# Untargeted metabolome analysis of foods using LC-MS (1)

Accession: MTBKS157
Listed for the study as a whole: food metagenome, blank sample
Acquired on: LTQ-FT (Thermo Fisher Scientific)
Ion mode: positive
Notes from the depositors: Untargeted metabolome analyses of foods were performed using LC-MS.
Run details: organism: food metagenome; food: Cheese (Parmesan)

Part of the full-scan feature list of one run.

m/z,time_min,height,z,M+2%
518.838,73.23,2.7e4,-,-
577.441,73.27,3.9e4,-,-
413.233,73.27,2.6e4,-,-
708.725,73.32,2.7e4,-,-
1063.325,73.32,2.1e4,-,-
614.743,73.36,3.6e4,-,-
543.277,73.54,4.9e4,1,-
1121.624,73.54,1.6e4,-,-
291.198,73.62,4.7e4,-,-
406.261,73.62,1.9e4,-,-
830.457,73.62,1.6e4,-,-
851.065,73.70,1.6e4,-,-
692.048,73.78,2.1e4,-,-
709.558,73.78,1.7e4,-,-
406.343,73.85,4.3e4,1,-
203.164,73.85,3.3e4,-,-
336.216,74.03,2.8e4,-,-
289.237,74.10,4.7e4,1,-
271.226,74.10,1.8e4,-,-
897.502,74.16,1.6e4,-,-
313.237,74.22,1.6e4,-,-
476.276,74.28,7.9e4,1,-
692.383,74.28,1.7e4,-,-
500.277,74.45,6.0e4,1,-
850.459,74.45,1.6e4,-,-
692.215,74.58,2.4e4,-,-
575.372,74.65,2.0e4,1,-
426.262,74.71,8.5e4,1,-
330.263,75.13,2.8e4,-,-
258.206,75.26,4.4e4,1,-
850.465,75.26,1.6e4,-,-
315.253,75.43,8.2e4,1,-
332.279,75.43,3.8e4,-,-
317.268,75.43,3.7e4,1,-
297.242,75.43,3.3e4,1,-
446.347,75.43,2.8e4,1,-
430.316,75.43,2.5e4,-,-
337.234,75.43,2.4e4,-,-
500.277,75.49,8.6e4,1,-
1122.392,75.49,2.1e4,-,-
364.269,75.49,1.7e4,-,-
476.276,75.55,1.0e5,1,-
1122.136,75.55,2.1e4,-,-
292.190,75.84,2.9e4,-,-
452.277,75.90,6.8e4,1,-
338.138,75.96,1.1e5,1,-
171.138,76.02,5.9e4,-,-
212.164,76.02,5.0e4,-,-
243.159,76.09,5.4e4,-,-
320.095,76.09,5.3e4,1,-
261.169,76.09,2.0e4,-,-
843.092,76.09,1.9e4,-,-
317.268,76.15,6.7e4,1,-
1122.364,76.15,1.6e4,-,-
562.950,76.20,1.6e4,-,-
243.195,76.25,8.0e4,-,-
225.185,76.25,2.0e4,-,-
478.292,76.38,3.9e4,1,-
329.128,76.65,1.7e4,1,-
897.710,76.65,1.6e4,-,-
245.211,76.78,1.6e4,-,-
243.195,76.94,7.9e4,1,-
304.154,76.94,5.3e4,1,-
832.504,76.94,2.5e4,-,-
751.744,77.00,3.3e4,-,-
817.442,77.09,5.5e4,1,-
834.468,77.09,1.8e4,-,-
839.418,77.09,1.6e4,-,-
788.479,77.14,4.3e4,1,-
752.411,77.14,3.3e4,-,-
752.745,77.33,2.0e4,-,-
452.277,77.39,1.1e5,1,-
744.453,77.39,4.6e4,1,-
752.077,77.39,4.5e4,-,-
1122.375,77.39,2.0e4,-,-
700.426,77.58,4.6e4,1,-
1121.628,77.58,1.6e4,-,-
402.358,77.65,2.1e4,-,-
502.292,77.72,1.7e4,-,-
372.274,77.78,3.5e4,-,-
656.400,77.78,3.3e4,1,-
1121.878,77.78,2.2e4,-,-
394.257,77.78,1.8e4,-,-
317.214,77.78,1.7e4,-,-
468.308,77.94,1.6e5,1,5
315.253,78.02,3.4e4,1,-
612.375,78.02,2.3e4,1,-
897.907,78.02,1.8e4,-,-
440.276,78.11,1.6e4,-,-
364.269,78.16,2.5e4,-,-
311.221,78.31,1.6e4,-,-
346.258,78.44,1.6e4,-,-
897.707,78.50,1.6e4,-,-
305.214,78.61,4.0e4,1,-
385.342,78.71,7.7e4,1,-
315.253,78.81,4.1e4,1,-
518.323,78.81,2.5e4,1,-
502.292,79.10,3.7e5,1,6
979.580,79.14,4.6e4,1,-
297.242,79.21,1.2e5,1,-
955.577,79.21,1.0e5,1,17
1122.135,79.21,2.1e4,-,-
337.234,79.21,1.9e4,-,-
284.222,79.42,2.4e4,-,-
343.266,79.60,3.7e4,-,-
542.323,79.73,2.0e4,-,-
440.277,79.78,3.0e4,1,-
526.291,79.78,2.6e4,1,-
318.206,79.78,1.6e4,-,-
468.308,79.95,4.2e5,1,5
304.194,79.95,3.5e4,-,-
969.595,80.18,2.0e4,-,-
502.292,80.24,5.1e5,1,5
1003.579,80.29,1.9e4,-,-
518.324,80.39,5.8e4,1,-
1122.378,80.39,1.9e4,-,-
983.553,80.53,3.0e4,-,-
411.359,80.70,5.9e4,1,-
466.293,80.70,1.6e4,-,-
955.574,80.75,2.3e5,1,13
955.067,81.14,8.5e4,1,-
272.222,81.14,4.5e4,1,-
1121.631,81.21,1.6e4,-,-
528.308,81.27,1.5e5,1,6
358.367,81.27,3.3e4,1,-
494.323,81.35,2.8e4,1,-
357.278,81.55,1.9e4,-,-
375.289,81.55,1.8e4,-,-
271.227,81.73,2.0e4,-,-
1122.369,81.90,1.7e4,-,-
374.362,81.96,3.2e4,-,-
317.268,82.02,2.3e4,-,-
834.496,82.12,7.4e4,2,-
245.211,82.19,6.0e5,1,2
227.200,82.19,2.7e5,1,-
268.227,82.19,1.1e5,1,-
771.557,82.19,2.9e4,-,-
209.190,82.19,1.7e4,-,-
843.094,82.24,1.6e4,-,-
672.415,82.30,6.2e4,1,-
562.950,82.30,1.7e4,-,-
655.388,82.30,1.6e4,-,-
677.371,82.37,3.7e4,-,-
466.293,82.37,2.9e4,-,-
827.002,82.37,2.1e4,-,-
326.378,82.50,5.8e5,1,3
528.308,82.57,3.7e5,1,-
826.500,82.57,1.9e4,1,-
243.195,82.73,2.9e4,-,-
504.308,82.92,2.0e5,1,-
277.216,83.01,1.9e4,-,-
341.250,83.15,5.3e4,1,-
381.243,83.15,1.6e4,-,-
317.268,83.19,5.8e4,1,-
299.258,83.19,2.0e4,-,-
494.324,83.46,7.6e4,1,-
454.292,83.53,1.8e5,1,4
522.282,83.69,8.8e4,1,-
480.308,83.69,6.1e4,1,10
540.425,83.69,1.6e4,-,-
907.689,83.87,2.2e4,-,-
243.195,83.87,2.0e4,-,-
528.308,83.87,1.6e4,-,-
364.269,83.87,1.5e4,-,-
358.295,83.92,1.0e5,1,-
376.287,83.92,2.4e4,-,-
426.288,84.01,1.8e4,-,-
940.554,84.01,1.6e4,2,-
906.686,84.06,4.1e4,-,-
394.297,84.06,3.6e4,1,-
408.277,84.06,2.0e4,-,-
253.216,84.06,1.7e4,-,-
857.472,84.18,2.7e4,-,-
874.499,84.18,2.1e4,1,-
286.237,84.23,2.3e5,1,-
392.280,84.30,3.4e4,-,-
698.432,84.30,2.4e4,1,-
504.308,84.36,3.5e5,1,6
1007.610,84.36,1.7e4,-,-
320.222,84.42,1.2e5,1,-
424.282,84.61,2.7e4,1,-
231.195,84.85,1.4e5,1,-
213.185,84.85,7.2e4,1,-
344.279,84.85,3.5e4,-,-
528.307,84.97,2.3e4,-,-
544.339,85.02,5.0e4,1,-
482.324,85.06,4.3e4,1,-
269.211,85.16,1.6e4,-,-
271.190,85.48,1.3e5,1,-
289.201,85.53,4.3e4,1,-
1360.875,85.53,2.5e4,-,-
583.475,85.53,2.5e4,1,-
907.578,85.59,3.1e5,1,14
271.226,85.59,3.5e4,-,-
1008.748,85.66,1.7e4,1,-
830.558,85.66,1.6e4,-,-
973.623,85.81,2.1e4,1,-
223.169,85.81,1.8e4,-,-
279.232,85.88,2.6e5,1,-
297.242,85.88,7.7e4,1,-
